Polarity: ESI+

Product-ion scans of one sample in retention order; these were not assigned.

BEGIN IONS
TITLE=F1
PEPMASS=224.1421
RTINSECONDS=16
91.056 26
93.072 62
107.050 13
120.052 8
121.060 17
121.071 40
165.055 100
178.123 10
178.977 8
180.977 9
END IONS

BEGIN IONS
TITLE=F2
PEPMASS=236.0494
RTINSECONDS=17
90.944 18
106.994 28
125.000 48
152.999 26
175.019 16
176.986 100
177.002 34
193.029 15
195.048 15
219.035 23
END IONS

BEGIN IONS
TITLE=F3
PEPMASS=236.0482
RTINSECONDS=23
90.947 16
106.991 24
125.002 100
132.993 33
139.020 18
149.959 18
153.002 24
175.014 20
176.983 73
193.031 28
END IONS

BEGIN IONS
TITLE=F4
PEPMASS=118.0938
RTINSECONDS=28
77.949 40
105.041 100
END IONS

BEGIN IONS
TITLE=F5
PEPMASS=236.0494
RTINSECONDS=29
106.990 36
125.004 95
130.985 34
153.004 50
153.006 40
153.956 30
158.975 28
161.983 34
175.017 36
176.983 100
END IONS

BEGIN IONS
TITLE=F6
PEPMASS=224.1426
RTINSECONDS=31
91.055 38
93.070 26
99.012 10
103.053 13
119.052 30
121.064 19
165.055 100
165.098 19
166.053 14
178.122 10
END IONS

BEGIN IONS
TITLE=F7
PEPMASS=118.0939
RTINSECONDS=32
92.859 18
107.953 42
118.093 100
END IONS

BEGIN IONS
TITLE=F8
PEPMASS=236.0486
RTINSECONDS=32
99.100 24
119.096 16
125.000 58
136.953 31
146.974 20
153.955 17
158.974 16
162.968 34
176.983 100
177.987 31
END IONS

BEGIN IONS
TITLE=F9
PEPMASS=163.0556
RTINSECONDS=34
84.079 25
84.956 25
113.116 14
117.041 25
135.051 100
136.052 25
145.037 45
156.999 14
160.071 16
160.982 14
END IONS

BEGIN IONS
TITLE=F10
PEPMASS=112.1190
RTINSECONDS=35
84.085 31
88.045 100
91.044 80
91.051 32
95.053 20
97.050 66
98.048 16
100.049 30
101.049 19
106.055 31
END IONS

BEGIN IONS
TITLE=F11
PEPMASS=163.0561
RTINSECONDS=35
82.017 20
84.045 17
86.995 17
99.027 25
100.030 18
117.039 21
120.077 17
121.034 17
121.074 21
135.052 100
END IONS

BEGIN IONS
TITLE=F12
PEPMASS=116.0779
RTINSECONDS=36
73.929 42
86.058 35
95.963 15
97.061 45
97.079 100
97.091 34
97.953 19
99.063 35
104.094 19
105.040 81
END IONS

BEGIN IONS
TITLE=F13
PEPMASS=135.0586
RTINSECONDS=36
98.058 8
115.085 5
116.071 100
116.082 19
117.076 12
END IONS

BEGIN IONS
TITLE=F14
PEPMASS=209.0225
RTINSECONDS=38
91.053 18
94.933 8
121.965 12
122.927 100
122.941 17
123.927 12
124.920 19
175.133 18
190.988 17
192.082 14
END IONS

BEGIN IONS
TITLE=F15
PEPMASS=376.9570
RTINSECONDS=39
122.924 39
124.921 8
206.885 23
208.886 9
208.974 5
209.009 100
211.008 7
END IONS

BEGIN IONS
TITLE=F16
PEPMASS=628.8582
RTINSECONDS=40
134.027 23
174.898 17
175.121 56
212.852 85
213.074 16
214.850 23
222.987 23
236.077 100
251.025 16
261.030 16
END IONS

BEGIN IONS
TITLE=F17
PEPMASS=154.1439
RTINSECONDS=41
82.054 7
83.060 10
93.046 10
95.060 100
96.066 10
110.071 44
137.096 13
138.097 6
152.123 7
END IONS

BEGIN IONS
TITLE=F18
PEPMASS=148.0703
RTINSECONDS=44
84.045 100
85.048 5
102.055 11
130.050 13
END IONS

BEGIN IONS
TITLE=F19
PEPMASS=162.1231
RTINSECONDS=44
85.028 37
86.032 4
102.092 50
103.039 100
121.050 4
END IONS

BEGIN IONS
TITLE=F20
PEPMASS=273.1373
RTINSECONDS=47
84.044 10
98.035 47
116.070 28
116.081 6
140.046 15
158.056 100
158.077 6
210.087 7
228.097 7
259.130 6
END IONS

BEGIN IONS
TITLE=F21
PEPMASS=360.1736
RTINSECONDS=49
85.028 69
91.039 7
97.028 16
109.028 7
127.039 43
145.050 100
146.053 8
163.060 58
180.085 5
183.085 7
END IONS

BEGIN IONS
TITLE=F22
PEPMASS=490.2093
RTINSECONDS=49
84.044 11
102.056 8
130.050 24
146.082 8
147.078 17
148.061 96
184.074 100
264.039 45
360.061 26
378.068 29
END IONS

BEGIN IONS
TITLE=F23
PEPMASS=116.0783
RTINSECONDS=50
98.057 100
98.068 38
END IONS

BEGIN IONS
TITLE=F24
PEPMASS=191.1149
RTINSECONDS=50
84.044 100
100.074 11
102.053 8
102.073 8
127.088 25
128.070 51
130.051 19
144.034 9
173.091 9
174.078 54
END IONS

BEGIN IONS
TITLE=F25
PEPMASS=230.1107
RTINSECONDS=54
96.081 8
127.033 45
140.070 5
142.086 5
144.067 7
158.083 4
172.060 34
186.077 100
186.104 15
END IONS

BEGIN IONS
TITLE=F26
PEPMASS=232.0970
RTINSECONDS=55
127.033 15
142.087 5
144.065 6
168.066 4
172.060 38
172.075 8
173.065 5
186.077 100
186.106 7
187.080 12
END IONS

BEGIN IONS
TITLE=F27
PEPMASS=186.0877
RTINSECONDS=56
117.062 23
122.064 49
127.035 56
128.071 44
129.103 24
135.049 31
138.072 22
142.086 100
163.043 35
184.065 25
END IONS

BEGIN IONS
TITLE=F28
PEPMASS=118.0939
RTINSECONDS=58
85.998 12
105.038 20
115.068 12
116.069 21
118.095 100
END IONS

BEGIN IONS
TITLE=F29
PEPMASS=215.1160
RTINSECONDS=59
86.059 50
86.066 71
100.973 46
112.039 57
141.045 47
151.088 71
169.097 100
171.113 50
198.069 81
198.079 79
END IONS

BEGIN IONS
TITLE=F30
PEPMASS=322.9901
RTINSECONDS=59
90.948 29
112.049 100
177.954 35
177.992 54
178.963 29
203.971 59
205.988 47
223.959 39
231.967 60
277.973 55
END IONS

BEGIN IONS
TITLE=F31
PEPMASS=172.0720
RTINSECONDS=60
102.094 9
110.060 14
114.053 85
126.093 39
127.093 21
128.066 38
137.080 12
155.080 18
170.119 100
170.161 10
END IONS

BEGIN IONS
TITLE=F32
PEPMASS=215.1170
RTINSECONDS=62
86.062 86
88.029 45
135.124 41
151.960 46
156.066 65
170.104 54
187.088 41
194.997 41
197.107 61
198.082 100
END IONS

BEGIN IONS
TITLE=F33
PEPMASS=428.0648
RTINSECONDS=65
114.055 5
136.062 100
137.067 12
168.064 4
248.114 10
248.127 6
265.139 5
348.071 28
349.062 5
410.171 17
END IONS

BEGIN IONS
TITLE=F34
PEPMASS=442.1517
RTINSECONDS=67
97.028 43
118.086 100
119.088 8
213.014 8
227.062 5
325.044 34
326.046 5
379.139 8
397.155 27
398.163 4
END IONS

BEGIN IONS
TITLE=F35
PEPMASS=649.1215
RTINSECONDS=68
97.028 66
213.019 6
227.069 5
325.015 7
325.043 100
326.050 10
END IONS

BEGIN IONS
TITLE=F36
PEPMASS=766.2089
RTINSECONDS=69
97.028 50
118.085 74
213.014 28
325.034 56
325.050 56
397.157 41
441.148 50
442.121 100
442.129 98
649.071 66
END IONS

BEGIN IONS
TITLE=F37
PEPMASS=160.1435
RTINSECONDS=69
86.061 8
96.080 8
101.060 100
102.059 15
110.071 12
112.073 13
116.069 8
118.986 7
148.982 10
158.101 74
END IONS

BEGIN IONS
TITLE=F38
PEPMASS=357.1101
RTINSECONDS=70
113.019 18
118.090 14
207.058 23
227.012 14
253.065 22
255.062 12
295.082 60
312.136 100
313.095 71
313.136 23
END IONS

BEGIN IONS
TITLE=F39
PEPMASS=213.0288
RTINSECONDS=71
95.061 20
106.054 13
110.071 12
123.043 17
127.033 26
137.072 11
151.063 100
170.077 23
170.101 11
185.094 15
END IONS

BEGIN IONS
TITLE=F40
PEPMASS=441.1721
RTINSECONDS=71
124.040 25
125.041 25
151.067 26
157.102 25
218.105 49
270.107 26
297.086 25
397.162 100
398.156 46
403.165 39
END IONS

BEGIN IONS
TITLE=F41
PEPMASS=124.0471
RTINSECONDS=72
78.034 37
78.045 9
80.050 100
84.079 25
84.087 12
94.063 14
94.072 11
96.047 19
106.042 11
111.033 9
END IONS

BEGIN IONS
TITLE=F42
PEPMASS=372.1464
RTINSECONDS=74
143.027 8
182.076 8
223.057 30
224.056 8
269.054 19
310.124 42
311.127 9
312.122 8
328.135 100
329.137 8
END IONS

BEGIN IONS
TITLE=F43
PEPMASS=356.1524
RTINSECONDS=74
97.026 19
184.062 18
226.071 26
253.062 75
295.125 26
312.111 50
312.136 100
312.152 30
313.110 22
315.974 19
END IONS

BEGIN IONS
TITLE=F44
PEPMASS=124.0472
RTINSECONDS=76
77.041 45
78.035 57
80.049 100
84.080 33
84.947 42
100.991 50
105.034 82
119.045 25
END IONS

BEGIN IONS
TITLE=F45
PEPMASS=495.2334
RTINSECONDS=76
121.072 18
147.062 23
165.079 29
201.101 15
202.099 47
246.092 100
297.114 15
379.026 13
433.197 20
451.221 37
END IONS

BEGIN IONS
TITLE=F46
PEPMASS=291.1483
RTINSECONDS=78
112.091 9
130.094 9
144.065 13
175.119 100
196.062 10
226.119 9
231.105 9
238.084 17
256.096 10
272.123 9
END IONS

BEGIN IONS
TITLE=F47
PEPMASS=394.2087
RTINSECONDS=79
84.047 43
86.058 61
98.060 41
150.056 46
198.082 40
204.092 36
213.085 38
244.133 38
310.134 58
358.155 100
END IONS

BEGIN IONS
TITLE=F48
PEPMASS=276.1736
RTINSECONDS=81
100.075 57
112.076 77
129.104 87
130.052 32
147.113 69
176.984 84
195.112 100
240.133 31
258.141 54
259.130 39
END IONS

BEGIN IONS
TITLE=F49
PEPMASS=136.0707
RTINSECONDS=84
89.040 100
90.947 68
97.011 94
107.050 76
109.052 94
112.047 76
134.058 41
END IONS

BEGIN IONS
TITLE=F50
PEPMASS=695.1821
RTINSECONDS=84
136.062 47
348.072 100
348.105 5
349.071 11
END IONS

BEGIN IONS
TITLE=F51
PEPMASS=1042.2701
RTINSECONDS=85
136.062 7
348.070 100
348.108 7
349.074 13
695.131 26
696.142 7
END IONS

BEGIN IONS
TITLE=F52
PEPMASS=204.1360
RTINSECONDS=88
85.031 89
102.970 56
109.108 67
128.953 59
133.050 59
136.953 100
140.074 63
145.046 89
176.983 57
180.975 70
END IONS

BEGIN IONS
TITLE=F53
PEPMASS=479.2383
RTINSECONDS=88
86.062 26
121.076 42
127.033 42
183.087 30
216.088 38
230.097 100
232.015 30
234.120 38
341.038 29
379.075 34
END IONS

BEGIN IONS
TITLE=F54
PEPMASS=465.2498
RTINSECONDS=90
104.072 8
130.050 4
170.082 7
198.076 5
216.087 19
233.113 100
233.142 8
234.117 13
END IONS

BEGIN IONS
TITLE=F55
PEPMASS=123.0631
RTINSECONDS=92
78.034 12
80.050 100
81.050 6
96.044 23
105.045 5
106.029 5
END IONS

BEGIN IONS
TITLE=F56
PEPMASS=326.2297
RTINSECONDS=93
113.033 21
143.023 17
145.060 18
170.003 23
223.144 100
248.053 19
280.245 20
282.217 95
284.086 18
323.716 19
END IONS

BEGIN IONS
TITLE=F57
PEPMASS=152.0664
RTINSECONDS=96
93.034 47
101.941 44
102.057 32
104.052 56
107.031 100
135.026 51
END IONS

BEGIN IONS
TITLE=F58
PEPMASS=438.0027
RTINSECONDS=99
90.951 55
107.950 46
108.956 59
149.959 51
205.947 44
247.133 100
329.967 49
347.980 73
393.976 100
393.997 72
END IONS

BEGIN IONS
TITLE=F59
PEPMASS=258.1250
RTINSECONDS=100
84.044 100
129.066 25
130.049 56
130.062 14
147.076 14
167.082 13
167.084 16
195.077 23
223.073 21
241.083 35
END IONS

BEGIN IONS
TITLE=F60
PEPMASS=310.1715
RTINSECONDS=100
91.053 17
104.048 21
109.078 10
121.076 100
122.080 12
220.108 11
232.108 66
233.095 11
238.119 38
250.120 94
END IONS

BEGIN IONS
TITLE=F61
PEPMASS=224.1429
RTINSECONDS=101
89.040 19
91.054 24
93.069 68
110.059 20
119.047 17
121.064 29
121.078 34
136.051 19
163.099 13
165.053 100
END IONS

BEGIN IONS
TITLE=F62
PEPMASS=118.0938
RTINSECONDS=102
73.937 49
91.101 35
98.012 86
105.040 100
113.109 47
END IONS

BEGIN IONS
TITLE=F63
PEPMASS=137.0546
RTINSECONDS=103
91.055 11
92.024 7
93.006 5
94.040 25
108.047 4
110.034 100
111.040 9
119.036 67
124.076 5
END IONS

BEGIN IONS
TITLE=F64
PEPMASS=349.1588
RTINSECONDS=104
84.043 25
136.063 50
155.976 35
156.979 21
173.986 52
175.118 100
201.980 30
247.985 38
275.023 20
290.090 22
END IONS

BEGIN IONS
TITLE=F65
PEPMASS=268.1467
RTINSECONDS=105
84.044 17
94.065 68
121.076 100
122.060 28
123.068 23
130.050 18
137.046 37
232.107 46
233.091 13
233.109 15
END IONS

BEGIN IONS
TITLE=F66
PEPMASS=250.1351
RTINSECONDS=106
84.044 14
91.053 8
104.049 24
121.076 100
130.049 13
186.098 12
187.085 13
188.090 7
232.108 72
233.094 27
END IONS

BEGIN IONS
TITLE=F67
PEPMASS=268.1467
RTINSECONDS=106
84.044 21
94.065 80
106.065 13
121.076 100
122.060 30
123.068 27
130.051 22
232.108 46
233.093 16
250.118 13
END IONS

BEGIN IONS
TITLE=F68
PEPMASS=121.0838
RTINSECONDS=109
78.045 72
91.056 100
92.058 22
93.067 26
94.070 42
94.086 24
104.050 72
105.053 26
106.067 42
121.083 41
END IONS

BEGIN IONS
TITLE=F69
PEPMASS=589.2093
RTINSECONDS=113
121.076 91
138.083 53
196.008 38
250.116 51
268.128 100
398.863 35
426.101 43
553.145 38
553.220 52
571.152 68
END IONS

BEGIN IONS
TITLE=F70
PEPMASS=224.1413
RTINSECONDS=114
91.054 95
93.062 20
93.069 53
93.076 30
93.085 17
119.052 15
121.065 55
165.056 100
165.078 25
178.109 16
END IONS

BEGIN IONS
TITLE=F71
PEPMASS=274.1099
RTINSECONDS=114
97.027 36
109.031 15
114.055 19
130.049 100
142.054 17
176.984 29
192.066 47
226.071 14
238.071 75
256.082 20
END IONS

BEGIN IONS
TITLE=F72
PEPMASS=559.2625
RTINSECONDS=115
121.077 24
130.048 17
139.086 16
232.107 37
233.096 12
250.119 100
251.123 16
268.091 20
268.128 94
269.131 12
END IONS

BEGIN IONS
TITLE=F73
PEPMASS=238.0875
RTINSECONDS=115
125.001 37
127.033 39
130.047 22
152.997 42
169.084 33
176.987 100
193.080 25
202.072 25
207.074 26
236.153 23
END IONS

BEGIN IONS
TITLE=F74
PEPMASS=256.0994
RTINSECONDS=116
85.049 20
97.025 24
109.040 18
116.072 32
126.066 100
126.081 21
135.974 13
146.056 15
187.105 30
190.002 12
END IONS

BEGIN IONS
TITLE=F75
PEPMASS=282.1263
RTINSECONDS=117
84.043 89
108.045 42
120.043 38
130.052 64
136.038 50
137.046 39
153.067 72
175.086 62
219.074 100
264.100 31
END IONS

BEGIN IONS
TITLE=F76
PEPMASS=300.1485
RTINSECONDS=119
85.028 92
99.044 25
101.020 32
109.027 26
127.038 63
129.054 55
145.050 100
147.064 75
247.080 42
247.098 25
END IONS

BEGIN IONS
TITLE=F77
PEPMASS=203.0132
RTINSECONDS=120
89.044 22
90.946 45
117.981 21
125.979 24
126.058 21
131.976 34
136.952 100
146.059 40
156.064 27
176.975 30
END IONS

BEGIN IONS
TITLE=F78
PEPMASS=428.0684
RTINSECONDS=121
136.064 100
136.077 19
151.003 13
175.123 13
217.014 14
266.102 24
266.113 15
320.929 13
348.069 21
385.159 25
END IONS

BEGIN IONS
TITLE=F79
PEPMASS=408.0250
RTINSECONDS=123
162.965 16
179.972 36
179.993 19
190.962 19
207.966 100
225.976 77
290.978 40
307.985 57
308.992 35
325.992 45
END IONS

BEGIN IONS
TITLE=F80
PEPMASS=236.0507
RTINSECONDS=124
100.969 41
105.051 35
125.003 100
134.000 27
151.004 44
152.993 30
175.019 42
176.105 27
177.044 30
194.992 41
END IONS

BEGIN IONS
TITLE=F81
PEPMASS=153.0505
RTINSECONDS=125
81.008 5
82.007 9
93.008 5
98.038 4
110.035 100
110.056 5
111.038 14
120.042 4
136.015 14
END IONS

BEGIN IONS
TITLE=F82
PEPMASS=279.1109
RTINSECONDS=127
135.945 31
136.953 20
148.990 30
149.025 74
149.052 20
153.957 62
176.984 100
179.002 26
201.042 25
219.062 28
END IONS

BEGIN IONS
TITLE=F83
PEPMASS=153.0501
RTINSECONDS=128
110.035 100
111.038 5
128.048 11
136.015 24
END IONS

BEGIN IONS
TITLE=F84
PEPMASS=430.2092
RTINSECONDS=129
92.049 15
136.061 39
137.071 30
147.089 12
175.085 20
248.100 17
249.081 21
266.111 100
267.118 17
348.069 16
END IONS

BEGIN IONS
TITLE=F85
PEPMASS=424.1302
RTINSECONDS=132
156.013 16
186.022 15
192.033 59
214.017 31
259.038 57
260.023 28
260.035 14
277.048 44
295.059 100
349.071 47
END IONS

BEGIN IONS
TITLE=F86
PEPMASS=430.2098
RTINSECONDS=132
92.050 14
130.068 16
136.063 42
137.070 36
175.088 16
203.083 16
248.116 11
266.114 100
267.118 23
337.164 16
END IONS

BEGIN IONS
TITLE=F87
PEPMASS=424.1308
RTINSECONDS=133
156.011 20
186.021 13
192.032 74
214.017 24
259.038 67
260.022 24
277.048 39
295.059 100
296.062 13
349.070 49
END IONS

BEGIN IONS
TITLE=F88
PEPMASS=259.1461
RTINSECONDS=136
84.081 51
114.055 6
168.102 5
195.113 28
196.117 6
213.124 100
214.126 13
END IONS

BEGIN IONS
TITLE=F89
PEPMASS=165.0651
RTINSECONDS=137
81.046 12
91.055 20
95.049 77
96.055 17
107.058 35
119.039 13
119.048 83
123.043 100
124.036 18
148.076 12
END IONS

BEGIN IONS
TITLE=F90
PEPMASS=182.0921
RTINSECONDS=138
91.054 77
95.049 20
107.049 22
119.049 48
120.053 7
123.044 60
136.076 100
137.079 14
147.045 17
165.054 13
END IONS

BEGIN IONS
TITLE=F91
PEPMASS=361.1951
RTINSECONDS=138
91.054 17
95.050 10
119.050 20
123.043 21
136.076 64
147.045 16
165.055 73
166.057 6
182.081 100
183.083 6
END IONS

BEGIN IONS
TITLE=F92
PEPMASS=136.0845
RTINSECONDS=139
91.054 100
92.058 11
94.042 6
107.049 31
109.065 5
118.071 4
119.049 21
END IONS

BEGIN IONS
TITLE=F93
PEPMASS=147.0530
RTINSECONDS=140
85.023 6
85.034 6
91.054 91
92.058 16
118.041 6
119.050 100
120.050 6
126.929 6
127.078 8
132.057 8
END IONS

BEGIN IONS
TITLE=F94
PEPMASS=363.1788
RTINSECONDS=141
91.054 12
95.049 8
119.049 13
123.043 25
136.076 58
137.079 8
147.044 15
165.055 69
182.081 100
183.084 10
END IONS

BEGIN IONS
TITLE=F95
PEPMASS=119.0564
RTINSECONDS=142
89.002 7
89.037 5
90.080 4
91.055 100
91.082 5
92.057 17
103.058 4
END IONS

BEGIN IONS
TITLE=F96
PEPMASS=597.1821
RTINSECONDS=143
165.055 15
208.003 23
215.003 17
254.008 19
293.000 15
372.079 78
417.072 100
417.109 16
418.071 29
468.225 18
END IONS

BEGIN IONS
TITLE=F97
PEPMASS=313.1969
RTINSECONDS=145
91.054 32
119.051 26
120.052 11
123.043 48
136.076 58
165.054 72
166.058 12
182.082 100
182.114 10
183.084 13
END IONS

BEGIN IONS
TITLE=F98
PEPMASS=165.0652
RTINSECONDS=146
90.932 15
91.052 14
95.050 89
103.055 13
119.052 23
121.067 17
122.039 11
123.045 100
124.051 26
147.045 32
END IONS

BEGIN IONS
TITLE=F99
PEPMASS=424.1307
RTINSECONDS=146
114.001 15
156.012 19
182.081 14
192.032 61
214.016 30
259.038 87
260.021 29
277.048 41
295.060 100
349.070 53
END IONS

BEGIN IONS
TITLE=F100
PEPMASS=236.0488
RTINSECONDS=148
125.002 45
128.053 21
135.944 34
136.953 23
146.058 100
146.071 46
152.996 19
176.985 50
193.031 28
223.120 19
END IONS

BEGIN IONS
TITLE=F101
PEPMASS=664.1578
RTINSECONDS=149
136.062 100
232.080 17
245.077 8
330.057 8
348.065 40
348.101 12
428.036 35
524.055 49
542.060 43
543.076 11
END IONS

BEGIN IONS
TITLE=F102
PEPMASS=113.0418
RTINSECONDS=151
71.055 9
95.028 38
95.119 10
96.009 100
96.020 17
END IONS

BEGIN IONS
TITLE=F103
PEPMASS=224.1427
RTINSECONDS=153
79.056 13
91.054 45
93.042 9
93.070 33
121.065 25
165.055 100
170.089 8
178.084 15
178.130 8
222.131 7
END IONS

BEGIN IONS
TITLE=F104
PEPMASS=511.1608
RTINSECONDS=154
107.055 20
118.089 19
136.059 18
212.888 21
234.997 19
244.990 19
267.058 100
267.081 28
304.999 21
397.891 21
END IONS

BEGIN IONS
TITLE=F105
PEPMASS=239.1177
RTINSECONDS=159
84.044 65
108.045 5
110.060 100
130.050 26
193.096 6
221.090 5
222.076 54
222.110 8
222.113 6
223.078 7
END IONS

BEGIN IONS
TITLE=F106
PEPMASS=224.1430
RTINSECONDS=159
79.053 17
91.054 49
93.070 39
94.073 16
103.053 26
121.064 35
121.072 18
165.055 100
165.065 41
166.054 14
END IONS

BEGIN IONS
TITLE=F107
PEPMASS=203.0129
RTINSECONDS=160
84.959 100
86.057 25
114.988 24
115.045 23
116.979 21
118.942 48
159.974 21
176.982 36
186.072 23
201.121 42
END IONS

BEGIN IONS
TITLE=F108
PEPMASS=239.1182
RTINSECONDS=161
84.044 54
92.049 5
93.034 7
108.043 5
110.060 100
111.064 9
130.049 35
175.087 6
176.069 5
222.076 47
END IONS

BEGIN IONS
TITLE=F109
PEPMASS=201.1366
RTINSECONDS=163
84.963 100
90.950 50
113.966 30
118.966 27
130.994 28
131.974 91
148.989 54
159.967 62
176.983 68
177.954 28
END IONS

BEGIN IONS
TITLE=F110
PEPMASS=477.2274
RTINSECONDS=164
84.044 6
110.059 34
130.048 7
130.058 5
222.078 19
239.101 100
240.107 10
END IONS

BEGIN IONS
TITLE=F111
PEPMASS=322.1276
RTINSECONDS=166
175.119 27
176.035 100
193.068 70
194.043 29
196.936 27
213.085 31
259.067 28
277.989 28
279.099 42
295.053 33
END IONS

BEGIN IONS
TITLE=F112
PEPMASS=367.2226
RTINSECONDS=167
84.081 100
101.114 17
129.100 99
147.042 18
153.063 17
182.072 19
186.127 30
222.074 18
232.108 17
319.885 18
END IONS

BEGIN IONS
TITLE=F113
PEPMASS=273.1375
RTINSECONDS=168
99.007 73
132.079 22
149.126 21
152.069 31
158.992 22
168.068 24
170.084 52
174.988 65
176.981 56
214.072 100
END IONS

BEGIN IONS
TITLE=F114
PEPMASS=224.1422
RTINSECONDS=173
79.053 16
91.053 30
93.069 26
93.076 18
119.050 16
121.063 47
165.056 100
165.068 21
166.058 19
224.139 17
END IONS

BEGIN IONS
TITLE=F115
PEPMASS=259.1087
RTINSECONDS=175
84.045 100
130.050 59
143.001 8
147.077 15
148.061 40
159.971 25
167.083 13
176.982 12
195.080 8
241.081 12
END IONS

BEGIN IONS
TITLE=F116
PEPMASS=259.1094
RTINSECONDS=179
84.045 100
102.052 39
130.048 53
131.118 15
148.060 25
159.971 32
176.985 75
197.128 25
242.146 20
243.137 17
END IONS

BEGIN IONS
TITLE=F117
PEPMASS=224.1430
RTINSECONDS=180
77.038 13
91.053 80
91.062 23
93.071 75
121.063 32
122.068 13
125.005 16
165.055 100
166.061 25
222.111 17
END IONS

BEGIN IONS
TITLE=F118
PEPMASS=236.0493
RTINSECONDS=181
125.001 31
152.996 54
153.952 34
175.019 37
176.082 28
176.985 100
193.028 55
194.087 21
222.944 24
222.976 20
END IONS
